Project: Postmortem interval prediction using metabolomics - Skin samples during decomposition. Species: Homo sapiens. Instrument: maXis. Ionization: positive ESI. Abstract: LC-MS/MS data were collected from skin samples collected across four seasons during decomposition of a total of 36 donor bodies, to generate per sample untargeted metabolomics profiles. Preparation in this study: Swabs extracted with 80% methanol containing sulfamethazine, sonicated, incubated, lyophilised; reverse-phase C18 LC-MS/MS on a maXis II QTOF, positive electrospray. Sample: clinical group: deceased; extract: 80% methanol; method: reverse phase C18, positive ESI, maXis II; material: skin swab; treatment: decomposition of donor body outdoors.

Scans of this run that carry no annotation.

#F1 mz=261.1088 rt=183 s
mz: [135.902, 189.063, 225.125, 225.155, 227.127, 227.152, 227.171, 243.149, 244.199, 261.109]
ab: [0.043, 0.098, 0.063, 0.120, 0.082, 0.156, 0.095, 0.093, 0.082, 1.000]

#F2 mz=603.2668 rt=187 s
mz: [95.090, 181.049, 182.030, 209.077, 226.069, 227.013, 227.059, 233.126, 237.104, 244.101, 245.063, 255.051, 255.077, 261.112, 263.081, 264.100, 265.115, 267.110, 273.148, 291.112, 337.060, 337.113, 361.071, 361.167, 365.127, 373.126, 378.132, 395.197, 399.142, 401.158, 415.046, 415.165, 416.091, 416.162, 433.165, 456.190]
ab: [0.029, 0.056, 0.029, 0.036, 0.033, 0.034, 0.155, 0.029, 0.032, 0.036, 0.120, 0.026, 0.049, 0.038, 0.241, 0.033, 0.030, 0.027, 0.039, 0.036, 0.053, 0.034, 0.031, 0.027, 0.043, 0.029, 0.026, 0.052, 0.028, 0.076, 0.038, 1.000, 0.029, 0.167, 0.049, 0.028]

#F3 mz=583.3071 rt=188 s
mz: [93.034, 163.075, 181.009, 181.041, 209.082, 211.175, 250.096, 253.141, 255.056, 261.044, 265.149, 267.051, 267.152, 268.123, 269.123, 270.151, 271.194, 284.166, 295.158, 331.114, 333.217, 337.115, 340.118, 355.044, 368.171, 375.125, 395.163, 395.198, 395.243, 396.203, 403.113, 404.041, 420.127, 473.132, 501.924, 580.378]
ab: [0.150, 0.192, 0.145, 0.150, 0.130, 0.136, 0.127, 0.195, 0.168, 0.153, 0.183, 0.186, 0.572, 0.142, 0.156, 0.150, 0.139, 0.127, 0.136, 0.159, 0.165, 0.324, 0.130, 0.162, 0.133, 0.177, 0.457, 1.000, 0.203, 0.289, 0.127, 0.186, 0.136, 0.180, 0.218, 0.130]

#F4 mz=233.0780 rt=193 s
mz: [161.053, 167.983, 205.085, 215.025, 215.113, 229.146, 231.106, 233.075]
ab: [0.082, 0.072, 0.115, 0.135, 0.172, 0.088, 0.094, 1.000]

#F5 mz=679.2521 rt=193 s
mz: [181.046, 204.161, 217.088, 224.896, 239.133, 279.123, 297.150, 309.153, 323.077, 327.168, 335.086, 335.135, 335.168, 336.171, 337.024, 337.104, 337.962, 338.101, 339.107, 351.049, 363.149, 363.187, 365.039, 365.072, 365.138, 365.188, 365.237, 365.979, 366.055, 366.130, 367.144, 367.202, 453.292, 472.138, 493.290, 533.200]
ab: [0.063, 0.029, 0.028, 0.035, 0.024, 0.030, 0.032, 0.035, 0.026, 0.030, 0.031, 0.026, 0.048, 0.024, 0.048, 0.793, 0.035, 0.107, 0.085, 0.030, 0.031, 0.040, 0.041, 0.076, 1.000, 0.026, 0.038, 0.031, 0.058, 0.269, 0.048, 0.079, 0.030, 0.026, 0.029, 0.025]

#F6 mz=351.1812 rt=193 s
mz: [95.085, 109.069, 141.094, 145.045, 161.099, 180.088, 190.121, 191.092, 194.154, 197.126, 203.090, 205.089, 206.039, 209.092, 210.990, 217.126, 233.117, 237.046, 237.107, 241.095, 265.054, 296.243, 315.182, 316.214, 333.170, 333.217, 334.163, 349.179, 351.180]
ab: [0.131, 0.115, 0.075, 0.106, 0.104, 0.081, 0.084, 0.083, 0.077, 0.052, 0.072, 0.066, 0.080, 0.038, 0.060, 0.086, 0.063, 0.080, 0.068, 0.083, 0.094, 0.052, 0.020, 0.103, 0.111, 0.045, 0.075, 0.146, 1.000]

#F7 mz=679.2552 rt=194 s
mz: [93.065, 153.093, 154.094, 159.082, 163.065, 200.045, 267.151, 314.081, 323.083, 323.174, 335.123, 335.191, 337.025, 337.105, 338.066, 338.108, 338.169, 340.274, 349.212, 351.167, 359.020, 364.966, 365.039, 365.138, 366.137, 367.152, 367.209, 369.066, 369.136, 399.156, 440.201, 467.279, 469.237, 597.958, 598.916, 677.020]
ab: [0.032, 0.024, 0.029, 0.023, 0.040, 0.027, 0.027, 0.027, 0.024, 0.029, 0.029, 0.028, 0.035, 0.481, 0.041, 0.136, 0.028, 0.025, 0.026, 0.030, 0.029, 0.032, 0.047, 1.000, 0.203, 0.072, 0.065, 0.032, 0.028, 0.026, 0.026, 0.032, 0.029, 0.028, 0.026, 0.024]

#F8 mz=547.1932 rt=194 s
mz: [149.015, 163.068, 181.045, 181.087, 205.088, 221.074, 228.122, 231.007, 233.005, 233.049, 233.077, 247.139, 249.124, 280.173, 284.183, 287.066, 289.127, 295.102, 304.139, 310.197, 335.189, 336.174, 337.105, 338.103, 339.089, 339.130, 355.112, 355.136, 375.025, 458.206, 473.280, 487.335, 508.248, 528.108, 531.216, 545.326]
ab: [0.080, 0.043, 0.085, 0.051, 0.043, 0.070, 0.066, 0.040, 0.039, 0.079, 0.137, 0.043, 0.049, 0.048, 0.060, 0.041, 0.047, 0.060, 0.039, 0.066, 0.091, 0.044, 1.000, 0.199, 0.058, 0.055, 0.048, 0.047, 0.044, 0.046, 0.037, 0.039, 0.040, 0.039, 0.058, 0.058]

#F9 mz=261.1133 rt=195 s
mz: [123.086, 123.892, 149.097, 179.098, 183.135, 204.124, 207.144, 225.157, 227.086, 227.156, 236.899, 243.164, 244.097, 261.112]
ab: [0.095, 0.043, 0.100, 0.233, 0.501, 0.095, 0.108, 0.085, 0.065, 0.143, 0.120, 0.216, 0.155, 1.000]

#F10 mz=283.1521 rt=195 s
mz: [93.068, 100.968, 101.059, 112.086, 118.089, 127.060, 135.121, 151.140, 167.139, 167.162, 169.070, 178.987, 181.049, 181.157, 181.195, 194.121, 195.110, 223.141, 237.136, 239.137, 247.236, 248.236, 263.052, 265.252, 266.081, 280.209, 281.174, 283.149]
ab: [0.109, 0.062, 0.147, 0.093, 0.142, 0.133, 0.118, 0.080, 0.100, 0.056, 0.151, 0.031, 0.093, 0.084, 0.084, 0.073, 0.087, 0.135, 0.116, 0.051, 0.193, 0.056, 0.071, 0.071, 0.087, 0.044, 0.104, 1.000]

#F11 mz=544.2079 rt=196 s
mz: [96.059, 140.046, 153.054, 170.053, 181.049, 182.033, 182.059, 182.984, 184.956, 185.083, 186.077, 199.043, 199.058, 223.063, 225.083, 233.079, 234.122, 271.036, 301.104, 321.021, 322.215, 325.085, 337.105, 338.086, 339.049, 343.038, 343.102, 344.055, 344.109, 357.144, 404.063, 438.037, 492.290, 507.487, 527.157, 528.082]
ab: [0.032, 0.051, 0.029, 0.043, 1.000, 0.043, 0.062, 0.028, 0.030, 0.271, 0.041, 0.060, 0.081, 0.022, 0.026, 0.138, 0.023, 0.028, 0.035, 0.029, 0.032, 0.045, 0.565, 0.045, 0.035, 0.033, 0.366, 0.030, 0.083, 0.023, 0.032, 0.038, 0.027, 0.041, 0.024, 0.025]

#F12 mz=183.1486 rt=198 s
mz: [95.054, 156.100, 156.141, 159.976, 165.096, 167.089, 183.147]
ab: [0.108, 0.197, 1.000, 0.127, 0.143, 0.108, 0.975]
